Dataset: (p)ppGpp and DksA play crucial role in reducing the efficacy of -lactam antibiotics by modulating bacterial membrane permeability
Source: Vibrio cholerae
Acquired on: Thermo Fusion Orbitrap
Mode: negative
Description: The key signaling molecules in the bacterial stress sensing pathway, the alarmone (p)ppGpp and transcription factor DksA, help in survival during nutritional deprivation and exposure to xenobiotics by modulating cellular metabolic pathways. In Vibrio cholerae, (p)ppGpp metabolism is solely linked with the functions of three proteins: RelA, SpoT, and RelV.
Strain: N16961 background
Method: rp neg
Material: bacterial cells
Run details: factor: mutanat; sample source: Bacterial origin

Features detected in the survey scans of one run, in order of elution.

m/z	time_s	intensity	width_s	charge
161.876	247	3.6e3	14	-
196.944	247	3.4e3	14	-
115.015	247	3.2e3	9	-
209.949	249	1.4e4	23	-
288.157	249	1.1e4	9	-
209.834	249	9.8e3	19	-
245.895	249	9.6e3	19	-
191.855	249	9.1e3	25	-
119.907	249	7.1e3	23	-
161.850	249	5.9e3	19	-
229.937	249	5.8e3	94	-
219.863	249	5.6e3	21	-
223.963	249	5.5e3	50	-
122.894	249	5.1e3	74	-
460.856	249	4.7e3	21	-
169.834	249	4.6e3	19	-
357.873	249	4.5e3	18	-
403.879	249	4.4e3	14	-
136.892	249	4.1e3	11	-
391.897	249	3.9e3	39	-
208.934	249	3.4e3	19	-
617.224	249	3.3e3	65	-
343.867	249	3.0e3	14	-
332.147	251	2.1e4	7	-
164.957	251	1.1e4	183	-
411.881	251	4.9e3	18	-
365.849	251	3.4e3	14	-
462.879	251	3.2e3	11	-
503.133	251	2.8e3	9	-
127.040	253	3.0e4	9	-
560.145	253	2.5e4	7	-
134.865	253	1.5e4	27	-
199.805	253	1.1e4	25	-
208.937	253	9.6e3	37	-
173.926	253	9.1e3	112	-
484.049	253	7.9e3	9	-
141.868	253	7.2e3	23	-
136.910	253	6.2e3	23	-
302.899	253	4.9e3	21	-
159.879	253	4.8e3	23	-
94.925	253	4.7e3	19	-
374.907	253	4.1e3	16	-
456.879	253	4.1e3	18	-
300.902	253	3.9e3	18	-
171.103	253	3.9e3	67	-
433.837	253	3.3e3	16	-
229.874	254	2.5e4	121	-
243.899	254	2.4e4	23	-
257.914	254	2.1e4	122	-
557.121	254	2.0e4	7	-
615.112	254	1.2e4	7	-
599.647	254	1.2e4	9	-
443.866	254	8.7e3	19	-
307.856	254	8.0e3	25	-
400.111	254	6.6e3	23	-
324.881	254	5.2e3	21	-
257.919	254	4.3e3	12	-
319.828	254	3.8e3	14	-
232.859	254	3.4e3	19	-
511.792	254	2.9e3	19	-
442.053	256	3.3e4	23	2
134.047	256	3.1e4	21	-
354.106	256	1.7e4	12	-
468.508	256	9.6e3	32	-
791.259	256	8.1e3	9	-
226.909	256	7.8e3	65	-
223.840	256	7.1e3	25	-
216.880	256	6.1e3	23	-
452.923	256	6.0e3	19	-
469.913	256	6.0e3	19	-
325.901	256	5.7e3	175	-
374.157	256	5.4e3	21	-
91.235	256	5.3e3	19	-
373.209	256	5.2e3	9	-
163.929	256	4.7e3	21	-
158.046	256	4.6e3	37	-
463.896	256	4.5e3	18	-
368.890	256	4.1e3	16	-
228.963	256	3.1e3	19	-
368.046	258	3.3e4	7	-
315.833	258	2.0e4	28	-
317.831	258	1.4e4	27	-
649.144	258	1.0e4	9	-
192.034	258	9.6e3	11	-
343.199	258	9.0e3	9	-
621.624	258	7.0e3	12	-
373.173	258	5.5e3	27	-
199.899	258	5.3e3	23	-
284.838	258	4.5e3	21	-
417.102	258	4.3e3	11	-
259.816	260	2.8e4	27	-
197.808	260	2.4e4	25	-
628.637	260	2.2e4	7	-
614.638	260	2.1e4	7	-
190.018	260	2.0e4	14	-
216.877	260	9.5e3	25	-
112.040	260	5.5e3	64	-
155.071	260	4.0e3	19	-
147.970	260	3.8e3	12	-
403.184	261	6.9e3	12	-
282.841	261	6.0e3	39	-
222.830	261	2.6e3	11	-
735.306	263	2.9e4	5	-
374.019	263	2.7e4	5	-
671.149	263	2.1e4	11	1
312.067	263	2.0e4	11	-
91.014	263	1.5e4	37	-
159.007	263	3.5e3	32	-
584.174	265	2.2e4	21	2
162.940	265	4.8e3	25	-
173.045	265	3.8e3	28	-
805.146	267	1.9e4	5	-
402.069	267	9.9e3	7	-
573.669	267	9.7e3	5	-
444.969	267	5.1e3	14	-
141.019	267	3.6e3	30	-
346.162	269	2.6e4	7	-
610.630	269	1.8e4	9	2
123.009	269	8.0e3	237	-
327.859	269	6.5e3	46	-
259.023	269	3.8e3	11	-
85.029	269	3.4e3	55	-
90.993	270	1.4e4	23	-
142.996	270	4.9e3	65	-
409.006	272	3.8e4	18	2
383.052	272	2.3e4	16	-
470.563	272	1.0e4	18	-
819.020	272	9.5e3	16	-
444.467	272	9.1e3	16	-
91.235	272	5.8e3	21	-
282.941	272	5.0e3	16	-
198.936	272	4.8e3	92	-
222.950	272	4.0e3	12	-
379.931	272	3.4e3	11	-
607.670	272	2.8e3	11	-
116.035	274	3.1e4	335	-
131.035	274	2.4e4	23	-
194.924	274	1.2e4	167	-
421.884	274	6.3e3	179	-
253.827	274	5.3e3	37	-
418.916	274	4.6e3	12	-
387.115	274	4.6e3	34	-
262.912	274	3.9e3	11	-
360.178	276	3.1e4	5	-
732.260	276	1.4e4	7	-
134.866	276	1.1e4	44	-
459.647	276	8.5e3	23	-
179.035	276	7.5e3	19	-
174.829	276	5.0e3	18	-
214.953	276	3.7e3	23	-
462.879	276	3.6e3	9	-
112.023	276	3.3e3	16	-
243.899	277	1.6e4	41	-
316.188	277	1.6e4	7	-
78.959	277	1.0e4	14	-
136.863	277	8.4e3	23	-
209.919	277	8.3e3	106	-
101.941	277	7.0e3	19	-
163.040	277	5.2e3	30	-
114.019	277	4.8e3	50	-
383.554	277	4.5e3	28	-
140.035	277	4.3e3	18	-
531.884	277	4.0e3	21	-
235.909	277	3.9e3	35	-
456.879	277	3.8e3	16	-
249.964	277	2.9e3	16	-
208.936	279	1.0e4	18	-
275.906	279	8.0e3	73	-
91.235	279	6.9e3	23	-
246.864	279	5.2e3	11	-
163.929	279	4.4e3	35	-
271.835	279	4.3e3	11	-
68.996	279	3.5e3	39	-
211.915	279	3.3e3	19	-
146.932	279	2.9e3	18	-
244.130	281	1.4e4	11	-
288.937	281	4.4e3	30	-
385.868	281	4.3e3	16	-
158.847	281	3.4e3	16	-
186.898	281	3.2e3	18	-
181.947	281	3.0e3	23	-
231.135	283	3.1e4	7	-
602.672	283	1.9e4	7	-
248.922	283	9.6e3	50	-
203.937	283	8.3e3	42	-
137.899	283	4.4e3	51	-
276.924	283	4.0e3	34	-
259.023	283	3.6e3	19	-
260.133	285	1.2e4	14	-
90.995	285	1.2e4	27	-
188.933	285	5.9e3	83	-
256.822	285	5.4e3	34	-
307.896	285	4.8e3	94	-
142.975	285	4.5e3	16	-
216.937	285	4.5e3	35	-
73.029	285	4.4e3	69	-
222.950	285	4.0e3	41	-
182.897	285	3.8e3	18	-
561.541	286	3.5e4	19	2
91.014	286	1.4e4	32	-
587.996	286	1.1e4	11	-
148.061	286	6.0e3	92	-
216.880	286	6.0e3	39	-
149.024	286	5.4e3	223	-
169.834	286	5.0e3	46	-
144.943	286	4.4e3	19	-
233.861	286	4.0e3	11	-
511.792	286	4.0e3	27	-
263.956	286	3.7e3	14	-
281.854	286	3.4e3	23	-
94.995	286	3.4e3	28	-
259.001	288	2.8e3	16	-
101.024	290	3.6e4	42	-
327.118	290	6.3e3	12	-
90.774	290	5.2e3	51	-
185.866	290	5.1e3	48	-
124.040	290	5.0e3	85	-
258.819	290	5.0e3	41	-
126.881	290	4.7e3	42	-
183.066	290	4.3e3	41	-
424.818	290	3.8e3	25	-
199.098	290	3.8e3	21	-
217.850	290	3.7e3	35	-
186.929	290	3.4e3	21	-
323.900	290	2.9e3	11	-
160.844	290	2.9e3	14	-
182.900	290	2.9e3	21	-
375.878	292	1.5e4	186	-
316.152	292	1.4e4	11	-
103.003	292	5.6e3	285	-
572.531	292	5.4e3	12	-
486.903	292	4.6e3	23	-
438.874	292	3.4e3	14	-
150.999	292	3.3e3	28	-
286.909	292	3.1e3	14	-
201.113	292	3.0e3	23	-
332.183	293	1.3e4	9	-
91.012	293	1.2e4	103	-
511.853	293	5.3e3	34	-
324.881	293	4.9e3	80	-
199.887	293	3.4e3	14	-
174.829	295	5.1e3	21	-
219.863	295	4.5e3	37	-
115.015	295	3.8e3	32	-
320.886	297	4.1e3	44	-
403.879	297	3.9e3	23	-
111.009	297	3.9e3	30	-
204.925	297	3.7e3	35	-
245.114	299	2.3e4	9	-
167.837	299	6.8e3	19	-
118.992	299	4.6e3	76	-
391.897	300	6.1e3	18	-
420.869	300	3.8e3	25	-
479.869	300	3.5e3	12	-
316.152	302	3.3e4	9	-
330.167	302	2.3e4	7	-
302.172	302	1.1e4	19	-
388.891	302	7.7e3	25	-
255.922	302	7.5e3	39	-
370.886	302	5.7e3	37	-
91.235	302	5.4e3	43	-
442.894	302	4.8e3	32	-
357.873	302	4.2e3	34	-
459.885	302	4.0e3	25	-
143.108	302	3.8e3	18	-
127.001	302	3.4e3	9	-
92.010	302	3.1e3	12	-
747.798	304	3.4e4	5	-
132.868	304	2.6e4	193	-
140.986	304	1.5e4	87	-
136.863	304	1.1e4	7	-
298.177	304	8.2e3	9	-
148.919	304	7.0e3	200	-
320.904	304	5.9e3	69	-
396.891	304	5.6e3	62	-
531.884	304	4.4e3	9	-
439.587	304	4.3e3	12	-
174.829	304	4.0e3	12	-
146.944	304	4.0e3	87	-
223.963	304	3.8e3	11	-
454.032	306	3.3e4	9	2
909.071	306	9.2e3	7	-
544.728	306	6.5e3	7	-
100.004	306	4.5e3	89	-
133.014	306	4.1e3	19	-
147.970	306	4.0e3	57	-
249.905	306	3.2e3	39	-
362.069	308	3.5e4	5	-
323.089	308	2.8e4	7	-
90.995	308	1.3e4	39	-
761.260	309	3.9e4	5	-
579.745	309	1.1e4	7	-
171.012	309	9.2e3	11	-
280.938	309	6.3e3	71	-
269.213	309	4.6e3	14	-
394.062	311	3.5e4	5	-
100.933	311	3.4e4	83	-
445.059	311	3.3e4	5	-
770.207	311	1.8e4	7	-
177.041	311	7.7e3	35	-
213.880	311	2.8e3	21	-
306.938	313	1.6e4	144	-
157.051	313	1.1e4	294	-
597.168	313	4.1e3	16	-
169.051	313	4.0e3	27	-
270.971	313	3.8e3	25	-
207.976	313	3.6e3	58	-
101.024	315	3.7e4	14	-
403.556	315	3.6e4	12	-
431.215	315	1.8e4	12	-
227.967	315	5.4e3	41	-
159.007	315	5.2e3	32	-
187.061	315	4.9e3	48	-
171.103	315	4.6e3	78	-
300.193	316	3.9e4	5	-
750.211	316	3.8e4	5	1
485.273	316	2.7e4	5	-
783.818	316	1.1e4	12	-
226.909	316	6.5e3	137	-
174.829	316	5.8e3	21	-
101.941	316	4.7e3	75	-
153.868	316	4.2e3	9	-
88.988	316	4.1e3	101	-
237.908	316	4.1e3	14	-
276.924	316	4.0e3	9	-
920.375	318	3.1e4	5	-
373.173	318	5.4e3	16	-
256.822	318	4.8e3	11	-
191.014	318	4.5e3	60	-
282.841	318	4.5e3	11	-
587.996	318	4.2e3	11	-
242.888	318	3.8e3	18	-
650.869	318	3.5e3	12	-
325.862	320	1.7e4	138	-
168.836	320	1.6e4	245	-
91.014	320	1.5e4	12	-
365.884	320	5.1e3	34	-
176.960	320	4.6e3	57	-
262.912	320	4.0e3	18	-
85.029	320	3.8e3	12	-
159.879	320	3.4e3	25	-
244.986	320	3.3e3	16	-
430.012	322	1.1e4	20	2
330.204	322	8.9e3	14	-
196.011	322	7.2e3	16	-
460.856	322	5.9e3	206	-
403.879	322	4.3e3	19	-
606.075	322	4.3e3	23	-
196.944	322	3.2e3	16	-
257.955	322	2.7e3	12	-
783.316	323	1.9e4	12	-
88.004	323	1.2e4	273	-
356.183	323	1.1e4	7	-
425.569	323	7.2e3	16	-
436.877	323	4.1e3	14	-
438.874	323	3.7e3	23	-
269.838	323	3.5e3	35	-
339.058	325	2.0e4	7	-
189.871	325	3.1e3	7	-
233.861	325	2.8e3	14	-
158.046	325	2.8e3	11	-
130.944	327	3.1e4	105	-
227.104	327	2.4e4	7	-
182.897	327	4.1e3	32	-
547.857	327	3.7e3	32	-
240.903	327	3.7e3	28	-
393.894	327	3.3e3	12	-
488.829	327	3.2e3	14	-
224.999	327	2.7e3	14	-
136.863	329	6.6e3	23	-
235.909	329	4.3e3	75	-
169.087	329	4.3e3	23	-
316.875	329	3.7e3	14	-
181.051	331	2.1e4	5	-
144.066	331	1.2e4	464	-
114.019	331	5.2e3	108	-
384.042	331	5.1e3	18	-
176.960	331	4.3e3	29	-
367.052	331	3.7e3	18	-
76.012	331	3.3e3	25	-
127.001	331	3.1e3	18	-
201.113	331	2.8e3	12	-
728.153	332	3.1e4	5	-
748.195	332	1.9e4	5	-
346.162	332	1.4e4	11	-
343.894	332	6.5e3	138	-
401.852	332	3.8e3	12	-
558.055	334	3.1e4	7	-
170.833	334	2.2e4	250	-
316.152	334	9.9e3	16	-
174.829	334	5.7e3	20	-
216.880	334	4.3e3	20	-
253.827	334	4.2e3	25	-
330.899	334	4.2e3	34	-
222.950	334	4.1e3	44	-
173.118	334	4.0e3	27	-
207.976	334	3.9e3	18	-
181.072	334	2.6e3	20	-
818.835	336	2.8e4	9	-
518.553	336	1.0e4	11	-
